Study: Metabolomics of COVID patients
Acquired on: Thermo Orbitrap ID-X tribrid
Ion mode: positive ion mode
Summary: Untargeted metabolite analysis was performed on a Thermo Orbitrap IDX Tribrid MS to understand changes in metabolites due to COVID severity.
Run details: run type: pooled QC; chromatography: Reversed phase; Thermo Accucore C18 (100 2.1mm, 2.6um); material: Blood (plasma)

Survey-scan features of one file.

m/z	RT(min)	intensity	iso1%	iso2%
125.039	8.91	1.6e5	-	-
217.082	8.92	1.7e6	-	-
253.097	8.92	5.5e5	16	-
293.108	8.93	3.1e5	-	-
235.099	8.94	8.7e5	-	-
263.103	8.95	1.7e5	-	-
118.086	8.96	4.0e5	-	-
182.902	8.96	3.4e5	-	-
359.142	8.96	1.5e5	-	-
271.165	8.97	7.4e5	15	-
169.086	8.97	1.6e5	-	-
235.085	8.98	8.6e5	-	-
154.123	8.99	1.6e6	8	-
70.981	8.99	8.0e5	-	-
176.105	8.99	1.7e5	-	-
159.117	9.01	1.9e5	-	-
101.009	9.04	1.4e6	-	-
101.009	9.06	1.4e6	-	-
123.003	9.06	3.1e5	-	-
123.081	9.06	2.6e5	-	-
368.087	9.06	1.9e5	-	-
248.053	9.06	1.8e5	-	-
235.106	9.06	1.7e5	-	-
309.986	9.07	1.7e5	-	-
432.202	9.09	1.9e5	-	-
159.076	9.10	7.1e5	-	-
129.030	9.10	3.4e5	-	-
235.103	9.10	2.4e5	-	-
301.118	9.10	2.0e5	-	-
319.129	9.10	1.9e5	-	-
367.991	9.11	5.7e5	-	-
130.065	9.11	3.5e5	-	-
102.055	9.13	1.8e6	-	-
235.086	9.13	6.4e5	-	-
125.096	9.13	2.2e5	-	-
85.963	9.13	1.9e5	-	-
211.094	9.14	8.6e5	13	-
217.144	9.14	6.3e5	22	-
185.117	9.14	5.6e5	14	-
203.128	9.14	4.7e5	-	-
227.059	9.14	2.3e5	-	-
135.081	9.14	2.2e5	-	-
273.065	9.15	2.1e5	-	-
171.102	9.15	1.8e5	-	-
321.131	9.15	1.7e5	-	-
155.107	9.16	4.1e5	-	-
257.057	9.17	2.5e5	-	-
211.064	9.17	2.3e5	-	-
149.096	9.17	2.0e5	-	-
273.023	9.17	1.9e5	-	-
293.088	9.18	2.5e5	-	-
316.131	9.18	2.5e5	-	-
235.086	9.19	6.9e5	-	-
109.101	9.20	6.9e5	12	-
187.133	9.20	3.7e5	11	-
79.021	9.20	3.1e5	-	-
293.108	9.20	2.3e5	-	-
117.989	9.20	1.9e5	-	-
227.125	9.21	7.5e5	14	-
155.107	9.21	5.7e5	11	-
257.070	9.23	3.2e5	-	-
131.086	9.24	2.5e5	-	-
354.072	9.24	8.4e5	16	-
195.099	9.24	4.0e5	-	-
89.961	9.24	2.0e5	-	-
169.086	9.24	1.5e5	-	-
95.086	9.25	2.0e5	-	-
293.109	9.26	2.0e5	-	-
447.214	9.26	1.7e5	-	-
190.086	9.29	4.4e5	-	-
293.090	9.29	2.0e5	-	-
108.959	9.29	1.8e5	-	-
322.180	9.29	1.7e5	29	-
300.217	9.29	1.6e5	-	-
163.075	9.29	1.6e5	-	-
129.066	9.30	2.7e5	-	-
130.065	9.31	2.7e5	-	-
218.085	9.31	1.7e5	-	-
349.018	9.32	1.5e6	-	-
70.981	9.32	8.2e5	-	-
235.086	9.32	6.8e5	-	-
371.020	9.33	9.7e5	-	-
293.089	9.33	2.1e5	-	-
293.138	9.33	1.9e5	-	-
336.063	9.34	3.2e5	18	-
238.090	9.34	2.6e5	-	-
101.009	9.35	1.6e6	-	-
403.983	9.35	1.5e5	-	-
70.981	9.36	7.9e5	-	-
123.080	9.36	3.1e5	-	-
293.108	9.36	2.5e5	-	-
329.077	9.36	1.8e5	-	-
177.092	9.36	1.5e5	-	-
120.102	9.38	4.2e5	-	-
87.081	9.38	2.3e5	-	-
84.045	9.40	4.7e5	-	-
273.040	9.41	2.0e5	-	-
354.127	9.44	6.3e5	22	-
288.004	9.46	1.0e6	-	-
70.981	9.46	8.9e5	-	-
235.086	9.46	6.2e5	-	-
84.045	9.46	4.0e5	-	-
173.092	9.47	2.7e5	-	-
134.997	9.49	3.9e5	-	-
362.117	9.49	3.0e5	21	-
174.128	9.49	1.6e5	-	-
102.970	9.51	3.7e5	-	-
301.141	9.51	1.7e5	-	-
216.911	9.52	2.2e5	-	-
155.029	9.52	1.7e5	-	-
312.217	9.53	8.2e5	23	-
330.228	9.53	2.1e5	-	-
293.108	9.53	1.6e5	-	-
235.104	9.55	1.7e5	-	-
400.077	9.56	4.7e5	17	-
591.318	9.56	2.0e5	32	-
73.065	9.56	1.8e5	-	-
101.009	9.57	1.7e6	-	-
127.035	9.57	5.5e5	-	-
144.992	9.57	3.0e5	-	-
351.013	9.58	5.9e5	-	-
135.032	9.58	1.6e5	-	-
106.964	9.59	6.3e5	-	-
407.196	9.59	3.3e5	29	-
235.102	9.60	3.0e5	-	-
122.975	9.60	2.5e5	-	-
103.006	9.60	2.2e5	-	-
235.100	9.61	5.6e5	-	-
187.126	9.61	3.6e5	-	-
244.014	9.63	4.2e5	-	-
183.099	9.63	3.0e5	-	-
331.209	9.64	8.6e5	-	-
245.070	9.64	5.7e5	13	-
235.085	9.64	5.3e5	-	-
125.096	9.64	1.6e5	-	-
168.980	9.65	3.0e5	-	-
108.959	9.65	2.9e5	-	-
209.115	9.65	2.8e5	-	-
102.009	9.65	2.3e5	-	-
223.094	9.65	2.3e5	-	-
169.122	9.65	1.5e5	-	-
287.233	9.66	3.3e5	25	-
199.181	9.66	2.1e5	-	-
271.165	9.66	1.7e5	-	-
106.944	9.66	1.5e5	-	-
70.981	9.67	7.7e5	-	-
119.019	9.67	4.9e5	-	-
309.227	9.67	4.4e5	-	-
201.149	9.67	1.6e5	-	-
332.213	9.67	1.5e5	-	-
187.071	9.68	1.6e6	-	-
106.964	9.68	7.0e5	-	-
152.969	9.68	3.4e5	-	-
131.086	9.68	2.6e5	-	-
291.012	9.68	2.1e5	-	-
342.264	9.68	2.0e5	26	-
312.217	9.69	8.9e5	16	-
89.961	9.69	3.9e5	-	-
130.159	9.69	2.4e5	-	-
154.965	9.69	1.6e5	-	-
166.985	9.70	7.7e5	-	-
104.948	9.70	3.8e5	-	-
133.035	9.71	9.4e5	15	-
136.954	9.71	7.5e5	-	-
149.012	9.71	5.1e5	-	-
88.953	9.71	2.5e5	-	-
116.960	9.71	2.1e5	-	-
595.349	9.71	1.6e5	39	-
138.952	9.71	1.6e5	-	-
120.979	9.72	7.2e5	-	-
235.085	9.72	5.4e5	-	-
122.975	9.72	2.5e5	-	-
144.981	9.72	2.4e5	-	-
118.944	9.72	2.4e5	-	-
336.217	9.73	5.7e5	22	-
257.074	9.73	5.0e5	-	-
118.964	9.73	3.9e5	-	-
173.962	9.73	2.0e5	-	-
70.981	9.74	7.9e5	-	-
230.212	9.74	5.6e5	15	-
131.961	9.74	5.3e5	-	-
95.086	9.74	3.5e5	-	-
109.101	9.74	2.3e5	-	-
121.987	9.74	2.0e5	-	-
159.982	9.74	2.0e5	-	-
260.201	9.74	1.7e5	-	-
690.046	9.74	1.6e5	-	-
120.959	9.74	1.5e5	-	-
155.107	9.75	1.2e6	11	-
195.099	9.75	7.4e5	9	-
257.070	9.75	2.7e5	-	-
137.096	9.75	2.6e5	-	-
360.274	9.75	1.8e5	-	-
304.285	9.76	3.6e5	19	-
70.981	9.77	7.0e5	-	-
84.045	9.77	4.0e5	-	-
272.222	9.77	3.1e5	23	-
183.102	9.77	1.5e5	-	-
498.108	9.78	2.0e5	33	60
101.009	9.79	1.7e6	-	-
